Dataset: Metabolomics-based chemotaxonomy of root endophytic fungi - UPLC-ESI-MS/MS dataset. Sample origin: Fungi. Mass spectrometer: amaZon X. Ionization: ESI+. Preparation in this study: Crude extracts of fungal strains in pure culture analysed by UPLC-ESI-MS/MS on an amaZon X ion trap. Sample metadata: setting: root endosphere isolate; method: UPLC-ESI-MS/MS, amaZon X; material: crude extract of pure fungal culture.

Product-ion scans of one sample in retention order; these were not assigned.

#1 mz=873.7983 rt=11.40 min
# S (>50%)
397.169,411.192,469.187
# M (10-50%)
297.066,413.110,425.024,428.191,439.248,470.257,483.150,499.106,511.188,773.395,774.270,855.351,871.310
# W (<10%)
311.051,835.435

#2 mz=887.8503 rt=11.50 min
# S (>50%)
383.143,455.152
# M (10-50%)
283.063,456.156,527.164,869.350
# W (<10%)
284.074,384.149,425.140,483.159,485.149,509.161,528.125,627.180,628.213,727.301,827.344,870.329

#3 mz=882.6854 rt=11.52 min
# S (>50%)
469.167
# M (10-50%)
343.044,427.172,468.503,829.286,846.560,862.481,863.509,864.264,864.501
# W (<10%)
342.771,470.217,487.089,546.466,647.134,687.177,747.022,844.485

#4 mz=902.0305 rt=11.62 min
# S (>50%)
455.173,469.178
# M (10-50%)
283.068,383.167,397.191,456.160,470.197,509.145,527.162,541.152,641.177,883.353,884.377
# W (<10%)
297.112,523.199,542.162,627.195,741.278

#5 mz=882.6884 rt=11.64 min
# S (>50%)
441.148,483.189
# M (10-50%)
270.936,355.018,454.371,455.177,469.002,482.845,484.044,497.138,518.887,519.171,533.071,615.139,632.875,829.373,830.361,862.445

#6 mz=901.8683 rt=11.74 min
# S (>50%)
397.161,455.183
# M (10-50%)
297.098,383.174,398.144,456.157,469.168,470.181,883.352,884.353
# W (<10%)
283.112,425.162,499.184,527.155,541.141,641.222,741.280,885.254

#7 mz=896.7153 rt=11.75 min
# S (>50%)
469.153
# M (10-50%)
356.886,427.136,483.125,487.156,843.297
# W (<10%)
256.899,327.038,342.861,346.922,356.298,357.081,470.168,482.237,547.016,646.618,661.025,801.276

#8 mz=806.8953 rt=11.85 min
# S (>50%)
384.158,645.275
# M (10-50%)
385.183,545.219,646.260
# W (<10%)
266.106,267.122,284.074,386.136,402.163,546.205,563.200,647.249

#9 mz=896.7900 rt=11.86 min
# S (>50%)
469.146
# M (10-50%)
257.082,427.043,470.151,483.130,497.114,843.167,843.371
# W (<10%)
357.067,377.712,441.088,486.966,543.171,546.734,547.060,646.809,858.624,878.448

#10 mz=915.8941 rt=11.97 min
# S (>50%)
397.158,469.174
# M (10-50%)
283.105,398.153,411.215,455.169,470.145,897.387,898.333
# W (<10%)
297.098,412.196,439.173,456.183,471.199,499.200,541.164,655.196,755.287

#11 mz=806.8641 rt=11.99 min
# S (>50%)
384.149,645.255
# M (10-50%)
385.145,545.206,646.277
# W (<10%)
266.030,266.205,284.127,386.224,402.144,546.209,563.205,647.251,789.414

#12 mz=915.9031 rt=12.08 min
# S (>50%)
397.150,455.192,469.181
# M (10-50%)
297.093,311.136,411.181,456.141,470.163,541.139,897.329,898.358
# W (<10%)
398.173,412.229,484.186,499.267,555.215,641.222,741.258

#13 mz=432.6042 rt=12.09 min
# S (>50%)
414.247
# M (10-50%)
241.131,332.187,344.180,362.161,363.189,415.260
# W (<10%)
172.036,200.046,217.145,259.232,310.150,320.224,324.201,333.196,345.120,413.295,416.269

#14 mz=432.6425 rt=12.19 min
# S (>50%)
414.262
# M (10-50%)
172.096,241.205,332.198,344.159,362.172,415.272,416.200
# W (<10%)
200.080,217.126,310.203,318.176,320.208,324.149,333.210,363.171,404.213,413.397

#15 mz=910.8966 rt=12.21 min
# S (>50%)
483.161,500.233,890.518
# M (10-50%)
257.042,355.007,388.257,468.741,469.138,482.235,497.237,501.268,857.216,857.406,865.552,872.422,891.505,891.709,908.542

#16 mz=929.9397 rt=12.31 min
# S (>50%)
411.174,469.197
# M (10-50%)
297.120,397.147,412.176,425.199,455.216,470.132,483.207,484.201,911.362,912.396
# W (<10%)
311.118,439.152,456.178,541.118,555.215,655.219

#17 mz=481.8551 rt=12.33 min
# S (>50%)
355.174
# M (10-50%)
341.039,356.171,441.136,472.068
# W (<10%)
226.983,257.004,327.063,376.775,393.084,394.086,410.279,423.063,440.474,472.730,473.085,474.132,475.084

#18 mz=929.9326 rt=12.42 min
# S (>50%)
411.174,469.161
# M (10-50%)
311.140,397.190,412.177,470.197,483.170,911.342,912.393
# W (<10%)
297.050,439.163,455.178,484.173,513.159,541.123,555.170,655.218,755.381

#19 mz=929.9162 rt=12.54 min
# S (>50%)
411.206,469.205,497.180
# M (10-50%)
297.100,311.105,397.190,425.254,426.207,455.217,470.182,483.180,484.161,498.171,815.360,911.414,912.364
# W (<10%)
412.202,555.210

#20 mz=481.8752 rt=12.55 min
# S (>50%)
355.139
# M (10-50%)
356.176,441.182,453.334
# W (<10%)
327.023,335.173,354.030,357.225,436.216,459.678,459.997,462.315,463.221,464.129,464.538,465.274,473.144,473.679

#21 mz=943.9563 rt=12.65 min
# S (>50%)
411.187,469.215,483.204
# M (10-50%)
311.123,412.197,425.216,470.219,484.198,497.214,925.373,926.375
# W (<10%)
297.141,397.180,426.220,453.204,498.181,555.202,669.236

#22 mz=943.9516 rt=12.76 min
# S (>50%)
411.163,483.146
# M (10-50%)
311.111,412.177,425.221,469.206,484.172,497.178,925.431,926.388
# W (<10%)
297.137,397.177,453.197,470.201,513.241,555.183,669.272,769.290

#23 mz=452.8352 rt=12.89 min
# S (>50%)
312.349
# M (10-50%)
310.334
# W (<10%)
172.214,184.217,314.346

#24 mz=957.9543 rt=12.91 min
# S (>50%)
425.194,483.185
# M (10-50%)
311.127,411.168,426.196,484.170,497.181,498.223,939.438,940.419
# W (<10%)
297.115,453.220,485.220,555.201,569.169,669.237,683.238,783.391

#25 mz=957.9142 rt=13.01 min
# S (>50%)
425.221,483.199,497.214
# M (10-50%)
311.114,411.201,412.232,426.206,484.178,498.188,569.181,669.258,939.416,940.378
# W (<10%)
312.185,453.231,467.200,555.177,783.303

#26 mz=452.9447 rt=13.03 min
# S (>50%)
309.144,411.183,413.212
# M (10-50%)
295.153,313.315,325.139,410.239,431.357,432.291,432.805,433.192
# W (<10%)
184.218,225.037,281.127,311.137,412.249,431.765,432.531

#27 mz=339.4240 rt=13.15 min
# S (>50%)
321.292
# M (10-50%)
241.279,265.252,303.252,322.281
# W (<10%)
155.032,171.072,181.089,185.156,195.075,199.116,221.213,227.196,237.119,269.099,280.990,281.342,304.215

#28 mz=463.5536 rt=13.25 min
# S (>50%)
355.172
# M (10-50%)
356.171,444.263,445.239
# W (<10%)
251.053,253.054,271.162,305.091,405.178,408.754,409.370,417.237,429.257,446.293,447.206

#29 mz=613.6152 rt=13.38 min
# S (>50%)
313.194,331.129
# M (10-50%)
255.059,332.142,335.182,501.353,577.295,594.238,595.455,597.353,611.385
# W (<10%)
287.121,314.136,336.229,396.144,459.210,525.261,594.540

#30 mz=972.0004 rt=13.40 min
# S (>50%)
425.230,497.187,969.666
# M (10-50%)
311.164,498.185,569.214,953.428,954.515
# W (<10%)
312.144,426.187,467.214,495.254,511.208,527.216,683.338,684.234,797.379,925.432

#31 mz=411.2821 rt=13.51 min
# S (>50%)
267.111,285.120,287.136,393.286
# M (10-50%)
213.138,235.159,268.148,269.225,284.156,291.180,307.239,315.239,323.266,341.197,375.272,391.204,392.265,394.263

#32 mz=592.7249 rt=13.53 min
# S (>50%)
574.401
# M (10-50%)
342.181,575.418,576.384
# W (<10%)
175.089,186.056,233.132,393.235,411.305,418.177,447.381,463.275,533.372,556.328,556.572,562.447,564.324,573.319

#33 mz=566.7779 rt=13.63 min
# S (>50%)
341.315,387.242
# M (10-50%)
342.342,387.742,388.216,388.712
# W (<10%)
359.269,385.747,386.277,389.213,415.143,417.148,507.238,509.203

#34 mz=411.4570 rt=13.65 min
# S (>50%)
269.149,285.159,353.266,393.262
# M (10-50%)
121.155,137.038,173.091,189.063,191.110,229.164,251.134,253.138,267.049,287.164,309.191,341.209,354.236,394.280

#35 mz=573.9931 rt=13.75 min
# S (>50%)
538.431,556.536
# M (10-50%)
259.186,276.290,277.252,280.260,394.289,539.484,557.496
# W (<10%)
263.183,281.247,295.301,334.244,340.286,376.339,377.322,510.517,526.424

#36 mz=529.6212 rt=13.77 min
# S (>50%)
255.084,287.076,329.024,399.438,423.209,458.149,483.417,485.309,487.285,492.410,492.711,499.493,509.407,510.421,520.297,520.723,521.580,527.390

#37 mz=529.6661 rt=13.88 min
# S (>50%)
360.379,483.265
# M (10-50%)
169.053,193.241,295.167,349.140,361.402,387.203,388.429,411.279,446.838,473.192,484.281,485.303,492.574,511.208,513.239,519.399

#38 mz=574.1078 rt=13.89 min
# S (>50%)
538.464,556.480
# M (10-50%)
259.251,276.287,280.242,394.328,539.464,557.510
# W (<10%)
277.288,281.262,294.265,322.295,336.265,376.303,510.538,511.539,526.473,544.494

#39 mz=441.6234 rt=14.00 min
# S (>50%)
315.172,337.154,345.227,423.295,424.346
# M (10-50%)
189.161,190.105,207.125,225.089,247.119,283.091,323.183,331.275,341.205,347.678,353.174,357.249,425.324

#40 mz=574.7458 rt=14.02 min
# S (>50%)
538.474,556.461
# M (10-50%)
259.225,276.219,277.246,280.242,539.428,557.486,558.355
# W (<10%)
263.192,281.235,322.284,336.180,376.301,394.324,511.511,527.527,540.535

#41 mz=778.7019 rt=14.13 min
# S (>50%)
500.187
# M (10-50%)
454.240,472.218,473.227,482.209,483.237,501.181,518.190,760.441
# W (<10%)
326.119,391.173,410.243,428.174,444.254,502.184,519.222,761.435,776.364

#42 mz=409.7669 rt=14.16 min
# S (>50%)
285.129,391.333
# M (10-50%)
189.067,217.024,251.124,267.127,283.138,284.150,286.151,296.991,307.038,325.241,335.212,339.192,363.361,367.132,393.242,401.187

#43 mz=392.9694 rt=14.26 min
# S (>50%)
149.019,279.093
# M (10-50%)
150.017,166.992,265.114,280.070,281.111,375.273
# W (<10%)
113.024,173.106,259.957,260.773,260.948,267.130,268.102,278.063,278.319,336.123

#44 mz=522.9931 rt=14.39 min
# S (>50%)
270.269,298.319
# M (10-50%)
271.273,299.268
# W (<10%)
255.155,268.288,270.997,283.022,296.281,299.743,357.660,435.334,485.491,505.406,508.185

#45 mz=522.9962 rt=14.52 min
# S (>50%)
270.299,298.333
# M (10-50%)
255.154,271.322,297.165,299.346,313.144,465.329,504.178
# W (<10%)
283.111,296.348,351.220,375.223,393.358,447.209,463.275,477.010,504.469

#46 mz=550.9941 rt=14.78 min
# S (>50%)
298.351,535.344
# M (10-50%)
299.293,491.382,533.267
# W (<10%)
177.019,283.131,296.352,341.324,343.249,357.317,377.209,393.155,461.307,505.308,532.441,534.121,534.917

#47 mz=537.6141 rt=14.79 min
# S (>50%)
255.125
# M (10-50%)
197.063,256.114,491.391
# W (<10%)
213.120,490.375,490.725,492.434

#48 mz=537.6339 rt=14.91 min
# S (>50%)
255.115
# M (10-50%)
197.094,256.112
# W (<10%)
198.096,213.081,253.058,479.310,491.257,520.341

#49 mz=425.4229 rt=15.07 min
# S (>50%)
407.357,408.234
# M (10-50%)
133.094,226.210,229.123,239.025,301.234,311.108,311.994,323.303,326.305,368.256,370.054,380.303,383.209,391.217,404.763,409.322

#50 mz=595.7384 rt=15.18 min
# S (>50%)
313.154
# M (10-50%)
255.087,271.067
# W (<10%)
213.135,256.118,272.051,314.114,315.164,577.274

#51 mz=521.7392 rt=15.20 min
# S (>50%)
239.061,461.352
# M (10-50%)
240.071,462.386
# W (<10%)
295.093,299.053,419.364,446.304,463.318,475.166,481.213,485.334,486.523,502.353,503.251,504.298,505.343,511.392

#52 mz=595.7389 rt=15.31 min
# S (>50%)
313.167
# M (10-50%)
255.111,271.112,314.159
# W (<10%)
213.080,256.133,272.096

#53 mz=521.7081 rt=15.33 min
# S (>50%)
239.070,461.344
# M (10-50%)
298.323,462.293
# W (<10%)
151.158,239.949,246.834,263.128,301.053,389.333,391.216,409.106,443.241,463.333,490.179,503.397,504.382,505.264

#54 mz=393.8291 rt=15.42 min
# S (>50%)
268.162
# M (10-50%)
267.124,269.165,335.232
# W (<10%)
134.104,171.090,199.126,211.084,215.077,249.097,251.132,253.147,265.200,270.110,283.262,309.204,323.182,375.235

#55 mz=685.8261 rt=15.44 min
# S (>50%)
375.185,399.959,404.991,504.241,552.679,597.148,600.147,630.195,643.349,652.584
# M (10-50%)
196.116,294.272,493.178,497.193,515.212,583.365,629.459,683.209

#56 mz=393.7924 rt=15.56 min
# S (>50%)
268.131
# M (10-50%)
267.187,269.132,335.273
# W (<10%)
134.121,173.066,199.090,211.131,225.189,251.141,270.171,283.165,291.203,309.203,322.198,323.176,336.292,375.220

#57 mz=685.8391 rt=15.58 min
# S (>50%)
343.303,429.175,599.284,615.457,616.530,640.233,643.210,665.424,667.274,669.390,681.387,681.663,682.481
# M (10-50%)
371.098,465.104,498.285,636.804,649.204

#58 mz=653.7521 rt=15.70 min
# S (>50%)
371.217
# M (10-50%)
313.159,329.148,372.205
# W (<10%)
271.161,314.177,317.242,373.291

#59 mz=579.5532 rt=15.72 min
# S (>50%)
519.374
# M (10-50%)
297.118,461.391,520.311,521.380,533.261
# W (<10%)
237.210,239.140,298.177,372.366,375.170,462.353,477.465,515.085,517.092,520.470,534.146,563.400

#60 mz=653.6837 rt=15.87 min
# S (>50%)
371.228
# M (10-50%)
329.097,372.306,373.190
# W (<10%)
271.048,289.054,290.085,313.071,313.266,317.153,353.179,419.139,450.272,505.366,515.277,577.522,579.241,598.241

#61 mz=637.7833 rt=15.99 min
# S (>50%)
577.415
# M (10-50%)
295.163,355.148,519.384,578.400
# W (<10%)
237.104,253.057,296.172,297.151,313.163,356.214,357.067,520.369,535.316,579.369,591.429,621.191

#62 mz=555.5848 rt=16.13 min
# S (>50%)
519.392
# M (10-50%)
461.386,520.376
# W (<10%)
237.145,273.167,462.264,521.445

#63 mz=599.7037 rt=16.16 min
# S (>50%)
313.175,314.122,315.208,537.292,555.203,563.470,581.185
# M (10-50%)
244.992,314.333,323.283,371.191,482.287,493.231,511.178,542.306,545.531,580.461,582.325

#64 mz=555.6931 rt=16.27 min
# S (>50%)
519.365
# M (10-50%)
461.311,520.392
# W (<10%)
237.143,273.055,323.291,327.169,462.282,511.140,521.373

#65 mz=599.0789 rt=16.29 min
# S (>50%)
313.170
# M (10-50%)
255.179,271.095,314.208,597.415
# W (<10%)
213.050,256.142,305.281,323.314,369.053,423.272,449.169,511.175,531.147,555.207,579.066,579.460,582.492

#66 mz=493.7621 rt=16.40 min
# S (>50%)
381.245
# M (10-50%)
269.090,382.201
# W (<10%)
383.201

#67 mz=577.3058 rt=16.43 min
# S (>50%)
535.365,575.379
# M (10-50%)
237.151,253.091,295.145,533.196,536.400
# W (<10%)
211.147,229.991,254.990,282.257,285.336,296.139,345.125,393.195,405.191,530.414,560.428

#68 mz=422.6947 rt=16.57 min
# S (>50%)
134.108,336.257,337.230
# M (10-50%)
148.114,296.185,322.263,338.269
# W (<10%)
135.092,162.137,195.052,196.079,274.236,297.161,323.233,350.252,351.328,364.321,377.299

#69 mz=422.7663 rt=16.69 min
# S (>50%)
336.259
# M (10-50%)
134.105,148.107,337.236,350.333
# W (<10%)
135.099,195.108,296.176,297.241,322.261,323.214,338.246,351.242

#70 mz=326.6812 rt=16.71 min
# S (>50%)
186.217
# M (10-50%)
187.208
# W (<10%)
283.303,298.211,307.191,308.961

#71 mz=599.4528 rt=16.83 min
# S (>50%)
433.303,555.259,565.249
# M (10-50%)
263.241,331.084,379.053,405.172,449.098,458.334,525.354,537.346,543.271,552.245,556.294,565.835,568.682,580.299,581.214

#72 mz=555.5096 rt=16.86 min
# S (>50%)
371.112,537.330
# M (10-50%)
298.153,300.233,311.284,327.091,331.085,379.233,462.491,494.367,511.269,512.394,519.362,526.332,535.471,536.494,538.445,539.118

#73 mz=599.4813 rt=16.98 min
# S (>50%)
555.239,565.417
# M (10-50%)
176.084,274.116,307.367,415.223,423.089,467.147,472.241,473.273,509.459,533.110,536.366,540.526,545.647,552.284,553.260,597.616

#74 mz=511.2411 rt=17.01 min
# S (>50%)
283.205
# M (10-50%)
177.015,239.111,256.206,257.209,271.210,327.145,397.107,450.462,464.368,465.054,466.340,467.294,476.313,493.177,494.194,495.241,509.222
